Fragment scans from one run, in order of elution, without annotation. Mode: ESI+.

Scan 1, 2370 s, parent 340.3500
98.1326 960
109.1437 1000
112.1437 826
114.0930 841
142.1503 869
153.1140 753
191.2092 925

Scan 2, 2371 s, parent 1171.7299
325.3143 673
393.4163 429
575.9946 429
577.7788 572
793.8007 483
809.0413 818
835.8438 569
857.8364 445
993.5563 540
1010.0157 551
1011.6782 678
1058.2446 430
1086.9873 1000
1111.8733 786
1113.3484 888
1118.1096 636
1140.8319 703
1153.6104 877

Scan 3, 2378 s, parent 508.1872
237.1927 273
238.0698 25
311.2158 27
458.0976 18
459.3397 1000
460.6834 13
489.6620 38
490.6823 66
491.7300 21

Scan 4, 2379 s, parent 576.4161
239.2328 115
311.6728 97
475.5021 143
476.4633 140
489.5736 348
491.5498 95
502.6093 109
513.5549 92
516.6135 309
517.7051 199
518.7019 113
530.7631 122
531.6841 366
540.5754 154
541.5515 131
557.7060 804
558.6885 1000
559.6409 568

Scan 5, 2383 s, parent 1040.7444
227.2661 572
227.9982 31
255.3060 1000
256.1174 61
271.3315 12
359.3502 22
387.4453 32
469.5125 11
487.5676 27
515.5654 18
531.5781 21
559.5941 25
575.5673 13
603.6189 13
769.6674 11
797.7286 12
955.6355 14
1023.8999 191

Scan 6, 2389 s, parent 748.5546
184.0853 40
227.2686 1000
227.9249 109
443.5124 12
487.4569 13
730.0127 15
731.0084 96
731.7544 500

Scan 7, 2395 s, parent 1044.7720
133.0857 19
227.2003 968
228.2039 24
255.2314 1000
256.2344 19
257.2385 13
271.2273 10

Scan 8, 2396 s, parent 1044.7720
227.2601 487
228.1928 37
255.3082 1000
271.3174 30
299.2407 46
315.2915 11
359.4317 43
387.4526 51
696.9001 12
773.2745 15
800.8212 11
902.9175 15
957.7461 12
959.2582 20
1009.0078 11
1027.5352 40
1028.1569 68

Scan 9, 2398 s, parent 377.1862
125.1610 36
180.1959 17
181.2200 18
193.1111 19
203.2433 20
261.2661 37
263.2339 22
265.1989 50
292.1527 20
315.2535 24
318.8411 52
321.2835 1000
322.1902 21
334.3482 17
358.6952 57
360.3118 53
368.2903 26

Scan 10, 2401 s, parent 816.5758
184.1012 115
184.9384 38
436.4703 22
487.4597 34
488.5178 29
550.4854 24
631.8043 799
662.7474 110
675.7839 64
702.7952 111
729.7201 32
731.7627 72
757.7822 46
764.8411 48
780.7577 162
782.8104 389
798.7878 1000
799.8807 137

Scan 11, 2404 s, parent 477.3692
123.1458 125
179.0013 96
193.2293 67
270.3391 62
305.7011 89
337.3888 72
375.4229 99
393.4303 65
403.4920 59
421.4212 833
422.2369 70
423.5125 69
431.4464 162
432.4054 63
433.4547 202
434.4675 65
458.6624 212
460.4374 1000

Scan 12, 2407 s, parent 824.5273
184.1686 129
287.2170 90
568.6385 60
639.7000 154
641.7269 149
683.7665 62
700.9126 125
701.8102 127
737.7837 142
739.8099 269
750.6593 63
765.6316 1000
766.7516 174
789.7998 74
800.1024 80
806.8224 470
807.9386 152
816.0120 66

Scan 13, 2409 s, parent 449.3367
123.1636 54
153.1415 23
193.1647 34
291.1842 26
319.3044 26
323.3862 24
363.7729 26
375.3847 63
390.4192 51
391.3929 97
393.2566 73
405.3606 33
407.4511 38
413.4897 146
431.4788 1000
432.4556 67
433.3125 64
440.5135 33

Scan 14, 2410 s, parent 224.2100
95.0692 20
111.1074 37
112.1150 112
125.1341 224
148.0552 30
153.0883 273
154.1176 44
161.1637 12
164.2140 252
167.2133 1000
167.9654 62
181.1831 156
182.1827 98
207.2653 184
208.1469 17

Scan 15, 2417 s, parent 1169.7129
623.3877 341
713.3271 412
769.9756 425
789.7577 382
793.3914 370
802.5706 548
835.9303 680
858.7339 359
879.0391 1000
884.5120 496
1026.0737 335
1045.9048 375
1067.8074 582
1079.6233 431
1096.0040 355
1128.0682 454
1151.9406 863
1153.0842 341

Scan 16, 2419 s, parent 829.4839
265.1847 24
283.0717 1000
283.8751 51
463.3789 22
501.3907 57
547.5597 383
548.4703 21
569.6226 618
570.7307 26
575.5266 32
587.6622 73
644.8027 120
715.8148 20
744.7625 28
755.5907 22
770.5233 39
811.7639 104
812.8710 28

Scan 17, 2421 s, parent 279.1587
149.1115 224
167.0862 13
205.1662 1000
205.8058 134

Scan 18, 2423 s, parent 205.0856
57.0749 34
70.8869 19
83.0522 44
104.0336 35
113.1120 137
121.1567 36
124.0316 14
130.1306 122
132.0876 31
137.9899 20
145.1273 110
160.0321 27
161.1865 87
166.8979 14
171.2024 27
188.2012 1000
189.0957 53

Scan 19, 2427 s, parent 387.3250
173.1771 86
201.2343 1000
201.9190 120
219.2425 86
331.1665 17
368.6558 12
370.4057 25

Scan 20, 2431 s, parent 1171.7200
580.1157 1000
592.3134 466
817.7677 563
827.0564 442
848.8633 544
866.3229 460
877.9564 490
946.3154 415
987.4587 574
1014.1964 648
1032.9917 460
1075.2874 523
1077.5006 583
1086.6458 417
1128.4542 908
1130.0466 450
1155.4231 841
1167.1813 782

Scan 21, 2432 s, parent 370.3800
155.8936 63
169.1664 64
195.0843 429
216.2646 57
227.1525 129
282.2257 195
283.2820 97
286.0916 79
295.2409 156
307.2726 198
310.3872 245
311.2482 244
313.1854 76
326.3540 135
327.3831 85
329.1915 900
335.3483 76
353.3782 1000

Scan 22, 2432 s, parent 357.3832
146.9584 52
156.1743 82
184.2059 149
212.2361 122
282.3152 77
287.0067 92
287.7302 85
326.3400 63
338.3781 281
339.3496 71
340.3284 1000

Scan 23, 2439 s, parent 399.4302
111.1478 18
129.1245 52
189.2266 33
199.1103 177
231.2011 100
255.2444 238
273.2964 157
297.3536 21
299.2643 1000
300.1331 38
311.2801 31
312.3304 22
339.3952 33
357.4052 41
363.3034 28
371.3521 30
381.4018 459
382.4512 92

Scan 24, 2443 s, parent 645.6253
95.0854 247
118.9850 222
125.8846 224
141.0482 209
201.1868 231
242.2240 223
312.3243 320
385.9956 217
441.4808 193
446.0044 257
474.9676 253
533.3880 1000
542.4505 324
585.7226 217
598.5116 537

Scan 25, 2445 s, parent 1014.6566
492.7642 22
510.8143 57
528.7324 1000
529.5334 44
672.7986 19
689.6949 31
690.7079 230
852.7614 505
912.8667 17
915.4319 24
929.7970 53
937.3210 27
954.1239 24
955.0770 24
983.3784 16
996.7476 147
997.8447 87
1005.7375 15

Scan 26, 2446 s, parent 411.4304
100.1369 958
203.2278 97
217.1302 490
275.1307 121
326.2128 100
341.4038 100
353.3956 187
357.4426 120
366.7643 347
368.7976 198
381.2421 100
383.4603 623
391.7483 98
392.6854 672
394.4774 1000
402.9392 160

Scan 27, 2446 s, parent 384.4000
103.0752 330
163.1329 31
254.2840 36
323.3301 1000
338.3760 135
356.3514 75
366.3717 67

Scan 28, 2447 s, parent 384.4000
100.1325 36
153.1535 18
175.1352 193
176.0627 18
177.0307 16
240.2173 13
273.1985 18
306.3021 27
326.3719 57
335.6516 16
337.3555 254
348.4187 28
349.4099 51
366.4506 1000
375.8472 15

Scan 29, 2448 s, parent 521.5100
135.1204 51
149.1053 32
191.2278 81
255.1606 33
285.2932 130
335.2489 37
447.5368 63
460.8103 66
461.4850 119
462.4306 48
463.4880 134
465.5038 96
477.7000 78
485.5438 145
489.5585 48
503.5796 1000
504.5312 301
505.3482 89

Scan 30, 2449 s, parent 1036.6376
527.3779 38
874.9053 1000
875.9044 275

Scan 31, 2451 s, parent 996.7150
227.9276 425
256.1369 330
359.3749 104
381.4151 45
487.5437 119
492.5387 52
510.6725 124
515.5963 196
531.5423 99
557.6566 62
559.7133 85
575.7396 36
672.7902 45
725.6749 47
753.8074 37
835.0193 45
978.2579 48
979.8555 1000

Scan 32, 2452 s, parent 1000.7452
227.2375 1000
227.8914 96
271.2723 58
299.3240 77
359.3403 82
387.3679 95
403.3401 14
431.3760 28
729.7147 15
757.7900 14
838.7784 15
909.8215 20
982.9042 39
984.0343 168

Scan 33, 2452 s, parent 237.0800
116.9679 936
134.9784 110
152.9890 30
195.0359 1000
237.0832 56

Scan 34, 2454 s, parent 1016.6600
511.7024 155
528.6827 619
529.6825 872
530.7229 1000
531.6014 120
605.7462 171
691.8071 141
692.7872 203
836.8671 169
853.1730 105
854.0120 197
854.9342 924
875.0341 126
896.8683 81
931.7826 260
972.9489 105
998.7861 219
999.4803 125

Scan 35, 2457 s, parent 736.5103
184.0219 568
184.9235 343
461.6645 172
480.3050 213
595.6982 649
621.3936 197
635.5869 180
636.7717 140
638.7198 174
651.6754 299
676.6036 167
677.5291 136
691.6942 172
692.7386 270
693.6622 233
700.8158 149
718.8057 1000
719.7008 518

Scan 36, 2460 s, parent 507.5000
151.1709 122
227.2640 874
228.1544 65
235.2878 43
255.3066 977
256.1478 96
363.2768 51
377.4468 57
391.3276 40
433.4494 42
447.4714 130
449.5451 53
460.6552 47
461.6507 80
488.7105 77
490.5183 128
498.2009 79
499.1424 1000

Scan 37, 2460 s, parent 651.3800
184.0730 311
185.0765 66
186.0775 18
483.1922 129
511.2241 25
539.2543 1000
595.3168 448
651.3809 92

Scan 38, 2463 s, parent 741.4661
195.0644 653
195.8913 49
227.2404 33
309.3547 46
429.3290 295
431.4073 46
433.3590 153
487.4625 29
547.6769 513
569.6464 1000
587.6956 78
599.7555 72
600.7024 648
681.6790 33
683.6550 32
723.7651 100
724.7529 46
733.2466 30

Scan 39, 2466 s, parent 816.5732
184.1255 159
461.4868 46
464.5160 32
630.8820 30
631.7864 808
632.6324 43
662.6423 187
675.8671 43
731.9010 47
755.9152 30
756.7159 34
757.7588 49
758.8557 30
780.9169 187
782.2695 41
782.9180 260
798.7898 1000
799.8593 122

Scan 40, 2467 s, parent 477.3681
123.0470 61
335.4165 50
365.3224 37
367.3874 30
376.6503 27
392.2442 27
393.2975 34
403.4693 28
415.2799 52
417.4929 68
433.5099 38
441.7204 67
442.5422 28
445.5117 43
458.5629 135
459.5600 1000
460.4559 311
469.1349 39

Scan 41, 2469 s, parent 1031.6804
325.6539 170
657.7252 159
663.4534 139
851.6332 174
883.5026 276
893.1512 142
910.1132 137
911.8568 347
930.7450 161
933.7515 150
941.9231 141
946.3632 643
957.7726 147
969.2338 173
971.5320 139
974.3901 176
1013.7993 1000
1014.8940 286

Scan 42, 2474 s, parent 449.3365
120.1542 80
165.1672 1000
166.1513 48
183.1952 619
183.8956 44
193.2396 66
213.1159 45
333.4104 55
337.3961 45
349.3857 44
373.7605 47
389.4508 184
407.6625 102
421.4323 51
430.4789 84
433.3427 75
440.7689 57

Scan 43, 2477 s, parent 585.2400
211.2300 212
340.0763 151
371.3999 12
529.6024 16
566.4907 59
568.2175 1000
569.1638 15

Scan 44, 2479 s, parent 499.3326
387.2078 125
443.2701 1000
499.3329 158

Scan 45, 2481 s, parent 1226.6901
569.4397 65
619.8535 72
625.6801 243
835.7074 56
871.3473 76
878.9301 65
909.8063 1000
920.7205 61
1053.1797 50
1064.8667 139
1109.6473 46
1130.9606 56
1141.8898 156
1145.9760 52
1149.2842 114
1166.8978 70
1204.9917 59
1209.0936 48

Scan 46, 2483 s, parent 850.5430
184.2171 97
287.0974 289
566.4403 134
665.7874 241
677.8691 117
707.5249 106
763.8058 1000
765.7008 233
787.7196 92
790.5967 229
791.8387 311
792.7950 132
807.8441 156
810.3125 110
814.8293 93
818.9479 84
832.7562 464
834.1649 189

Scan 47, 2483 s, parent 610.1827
149.0447 199
167.0552 80
221.0840 260
225.0428 39
239.0945 186
266.9986 17
281.0509 131
285.0092 388
299.0613 248
339.0379 16
344.9760 70
355.0695 1000
359.0276 18
373.0795 21
400.9845 115
415.0362 99
418.9947 94
489.0552 14

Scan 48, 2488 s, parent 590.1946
307.2202 34
309.3491 37
385.3237 32
449.5463 67
473.8737 32
505.2973 36
527.4944 78
529.5943 107
530.5766 67
531.7195 92
533.6345 38
546.1637 103
553.6199 76
554.5926 58
555.5651 43
571.6749 202
572.5972 515
573.5580 1000

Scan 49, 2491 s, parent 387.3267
173.1623 91
201.2089 1000
217.2585 11
219.1950 75
331.2348 90
332.2652 11
369.4326 69

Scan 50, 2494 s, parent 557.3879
372.4435 74
472.2684 59
473.5337 41
480.6757 40
494.0029 46
497.3141 122
499.4950 143
500.6975 57
501.6055 123
511.6710 70
512.7375 95
513.6140 66
521.4118 126
522.5599 49
538.6865 449
539.6244 1000
540.6003 344
548.8856 183

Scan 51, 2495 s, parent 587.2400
340.1932 33
341.3027 82
342.1615 81
455.6741 33
485.6987 22
499.5679 32
500.8478 46
515.6565 51
527.4982 68
529.6457 47
531.5681 36
542.7524 23
545.6411 45
551.7798 29
568.6158 142
569.6713 367
570.4233 1000
571.2045 24

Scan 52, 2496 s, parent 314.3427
84.9955 37
97.1039 27
111.0680 43
164.0534 41
179.9673 13
180.9503 13
194.2491 19
212.1263 16
222.7689 48
235.9410 35
245.8898 11
280.8127 13
294.8215 47
297.3504 1000
298.0345 33
299.3702 49
300.7573 24
312.7095 81

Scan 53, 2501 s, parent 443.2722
331.3531 31
385.3753 11
387.3087 1000
388.1429 37
398.4921 21
425.5097 66
426.4985 18

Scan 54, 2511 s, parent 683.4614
97.1041 20
121.1526 23
146.9813 149
155.0103 45
166.9972 22
210.9940 27
290.0493 24
314.3419 71
326.0797 23
370.4005 108
471.1933 26
478.4667 31
497.5235 28
500.4431 1000
624.4355 476
679.8701 25
680.5566 30

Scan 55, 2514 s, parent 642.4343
501.5667 362
517.5387 13
518.4386 44
519.5327 1000
520.1417 52
569.5895 30
584.6729 13
607.6576 36
624.5995 88
625.6595 555
626.6300 13
630.8953 17

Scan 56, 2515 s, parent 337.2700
95.1147 1000
99.0939 215
123.1420 698
133.1584 264
135.1791 234
137.1175 476
155.1839 181
161.2060 320
248.2376 127
249.3015 245
293.3444 180

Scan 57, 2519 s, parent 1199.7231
737.6499 322
767.9241 219
789.9489 202
816.8528 248
843.6064 329
851.6334 210
865.7648 446
908.8976 332
915.5444 237
963.2838 288
1009.8668 295
1029.7157 228
1115.0015 685
1126.2006 227
1130.3322 195
1155.5765 226
1181.8517 366
1199.7378 1000

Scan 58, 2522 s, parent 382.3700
125.1439 24
126.1459 21
164.9489 18
175.2016 28
224.2155 32
268.8923 25
311.6644 49
322.3244 75
336.8090 27
338.6507 31
352.7136 101
355.2520 1000
360.1247 26
365.4446 283

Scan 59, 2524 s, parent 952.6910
255.2807 1000
255.9324 104
299.3482 13
387.4744 17
487.5482 24
515.5393 38
531.5833 24
559.6002 29
753.8691 10
790.7513 19
935.2391 37
935.9628 158

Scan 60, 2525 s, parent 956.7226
227.2818 680
255.3019 1000
256.1620 64
299.3201 44
359.3238 39
387.4137 36
938.9811 22
939.9510 59

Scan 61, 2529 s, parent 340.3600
74.0833 37
83.0386 43
98.1345 49
109.9661 50
111.0748 55
136.1806 47
149.1500 60
178.1822 53
220.2765 41
247.1400 48
285.1308 88
299.1189 40
310.3226 45
322.3927 1000
325.0715 43

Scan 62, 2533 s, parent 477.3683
123.1612 31
137.1243 24
164.8774 25
179.1439 19
207.2047 30
253.2117 21
349.4342 30
370.3200 22
377.3415 38
403.6663 29
416.9357 25
433.4717 44
435.4693 48
445.3784 62
447.9105 28
459.4911 1000
460.4202 260
461.4580 21

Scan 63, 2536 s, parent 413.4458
102.0549 148
111.0433 77
158.1171 113
189.0161 179
245.1532 74
257.0950 63
260.8335 70
301.1407 1000
301.1906 61
302.1444 144
310.3097 200
327.3384 81
336.1577 60
366.3730 227
379.3171 65
383.4073 71
395.3380 72
395.4035 82

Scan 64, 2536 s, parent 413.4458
171.1802 41
191.0420 38
201.1245 36
213.1919 47
215.1690 53
245.2906 108
273.3444 43
301.3568 376
313.3851 69
349.8976 36
353.3364 376
354.2847 57
355.4401 91
371.3261 47
372.3505 59
383.6641 61
385.3772 66
395.4048 1000

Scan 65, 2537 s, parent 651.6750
184.0730 638
185.0769 176
220.1610 29
225.9693 38
245.2673 35
279.9810 31
294.9261 31
326.3408 1000
327.3889 34
347.7955 33
360.7582 37
531.3458 35
561.4212 38
567.4285 45
595.3127 64

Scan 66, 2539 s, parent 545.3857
306.3619 69
443.3550 49
473.4279 56
485.5183 164
486.6693 51
487.5110 134
488.4928 114
489.4370 247
499.5816 274
500.5276 786
501.6136 62
503.7327 64
508.7102 45
510.1723 99
526.6584 190
527.6058 1000
528.6223 114
536.3904 50

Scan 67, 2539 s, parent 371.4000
116.9678 142
118.9836 20
159.0144 28
161.0300 17
192.8976 21
195.0357 1000
203.1427 24
252.9557 16
268.9492 68
285.0091 139
294.9998 17
301.3293 30
310.9964 76
329.0064 91
343.3760 35
353.0432 44
355.0692 172
371.4048 345

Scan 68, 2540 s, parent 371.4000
128.9975 15
147.0810 14
189.1594 18
195.0540 27
203.1952 16
241.2623 20
259.2775 44
295.2151 11
301.3732 20
329.0865 117
352.7107 13
353.3973 73
355.1653 1000
356.0177 45

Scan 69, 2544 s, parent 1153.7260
521.6495 180
564.2590 122
575.7859 125
587.5959 174
745.9268 121
775.5002 187
781.8711 203
783.1039 131
789.6082 118
799.5029 190
812.8497 193
817.8121 182
828.0459 167
844.8969 153
869.7506 346
959.7294 161
1032.8928 254
1068.8269 1000

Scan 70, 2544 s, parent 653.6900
95.0855 32
99.0440 20
109.1013 17
111.0435 17
133.0857 63
155.0700 30
177.1119 24
227.1999 333
228.2054 13
255.2312 1000
256.2342 73
283.2627 347
284.2663 27
326.3367 33
327.3454 31
328.3460 17
605.4305 11
621.5060 22

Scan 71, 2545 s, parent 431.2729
98.9841 67
109.0761 11
109.1011 10
118.1225 228
263.0829 132
311.2575 16
311.2938 24
312.2971 10
314.3413 229
319.1453 614
375.2075 1000

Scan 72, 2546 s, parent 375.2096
263.0830 171
319.1454 715
375.2076 1000

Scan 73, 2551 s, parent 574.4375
133.1199 106
177.2138 125
263.2964 237
292.3051 99
301.3668 108
312.3420 178
319.3614 688
320.3777 195
338.3552 256
339.4191 580
345.3943 99
487.4716 1000
514.5686 121
529.7419 93
542.6113 90
555.7550 263
556.6179 556
557.5111 280

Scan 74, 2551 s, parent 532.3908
319.1451 12
375.2076 623
431.2706 1000
487.3327 504

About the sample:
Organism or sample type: Homo sapiens
Mass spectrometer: LTQ Orbitrap Velos
Method: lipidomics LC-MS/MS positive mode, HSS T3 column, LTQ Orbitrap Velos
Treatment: icMERS-CoV infection
Time: 0 h
Material: primary human airway epithelial cells
Title: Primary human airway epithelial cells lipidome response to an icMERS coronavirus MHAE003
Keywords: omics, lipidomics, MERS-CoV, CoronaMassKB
